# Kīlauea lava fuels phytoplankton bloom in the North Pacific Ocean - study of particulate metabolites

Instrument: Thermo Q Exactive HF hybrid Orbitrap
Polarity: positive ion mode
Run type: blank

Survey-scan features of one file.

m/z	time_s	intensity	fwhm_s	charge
99.0141	117	9.0e4	3	-
218.1386	117	4.3e4	7	-
227.1754	118	5.9e5	3	1
173.9593	118	3.8e4	14	-
115.0757	118	9.0e4	98	-
213.2830	118	4.0e4	11	-
111.5221	119	4.0e4	5	-
228.1596	120	4.5e4	3	-
211.1330	120	3.3e4	6	-
92.5228	120	6.1e4	175	-
160.9870	120	4.6e4	156	-
190.1075	121	6.1e4	3	-
200.9913	121	4.1e4	15	-
99.0141	122	9.0e4	2	-
169.1013	122	5.3e4	2	-
151.0909	123	5.1e4	2	-
167.0338	123	4.1e4	4	-
168.0957	123	3.2e5	3	-
246.0074	123	3.2e4	3	-
150.0852	124	2.6e5	3	-
190.0777	124	4.0e4	2	-
236.0741	124	3.9e4	12	-
214.1153	125	4.6e4	7	-
121.0286	125	3.4e4	30	-
99.0141	125	9.1e4	3	-
111.5220	125	3.2e4	2	-
372.2594	126	3.8e5	3	1
349.1834	126	1.9e5	3	1
214.9007	126	3.5e4	9	-
172.9961	126	3.2e4	2	-
99.0141	127	9.3e4	3	-
151.0754	127	6.5e4	37	-
253.1911	127	5.9e4	3	-
222.5778	127	4.6e4	17	-
231.1704	127	5.5e4	3	-
186.1125	127	1.2e5	3	-
240.0544	127	4.8e4	3	-
168.1020	127	4.2e4	3	-
162.9982	128	3.3e4	36	-
404.2493	128	2.1e5	6	1
111.0921	128	9.7e4	2	-
172.9957	128	3.5e4	5	-
216.0962	129	1.5e5	20	-
111.5222	129	4.2e4	6	-
99.0141	129	9.1e4	2	-
167.0703	129	5.0e4	32	-
208.5751	130	4.4e4	31	-
100.0333	130	4.3e4	67	-
386.2385	130	4.8e4	4	-
358.2073	130	3.7e5	3	1
341.1807	130	5.2e4	3	-
214.1151	131	5.2e4	7	-
213.2829	131	3.4e4	9	-
141.9835	131	8.2e4	18	-
249.1574	131	5.3e4	4	-
111.0206	132	4.3e5	86	-
272.2333	132	6.8e4	4	-
196.5497	132	4.1e4	13	-
184.0428	133	5.9e4	4	-
184.1332	133	4.4e4	3	-
180.0730	133	4.2e4	22	-
209.1649	133	3.7e4	4	-
284.1493	133	3.6e4	3	-
200.9911	133	3.9e4	9	-
125.0027	133	3.2e4	19	-
199.9966	134	3.3e4	196	-
99.0141	134	9.4e4	4	-
158.1176	135	1.4e5	8	-
203.1756	135	3.5e4	7	-
236.0740	135	4.1e4	5	-
99.0141	135	8.7e4	2	-
133.9681	136	1.0e5	195	-
140.9959	136	3.3e4	41	-
340.0721	136	3.2e4	48	-
100.5104	136	8.2e4	47	-
141.9835	137	8.0e4	8	-
216.0958	138	1.3e5	8	-
260.9245	138	3.7e4	152	-
108.5179	138	3.5e4	50	-
110.0968	138	5.8e4	4	-
174.1125	139	3.4e5	3	1
128.1072	139	1.7e5	4	-
219.1703	139	1.7e5	3	-
196.0945	139	6.8e4	3	-
512.2374	139	3.3e4	3	-
156.1020	139	2.4e5	3	1
432.2806	139	5.3e4	4	-
247.9433	139	3.3e4	63	-
214.0639	139	4.8e4	33	-
111.5222	140	4.3e4	9	-
115.9644	140	1.8e5	162	-
117.9598	140	7.7e4	126	-
200.0377	140	3.6e4	5	-
111.0206	141	4.3e5	2	-
112.9671	141	6.8e4	214	-
338.2375	141	3.9e4	2	-
102.0135	141	2.3e5	213	-
132.0037	141	9.4e4	159	-
148.5719	141	9.3e4	2	-
173.9597	141	4.6e4	16	-
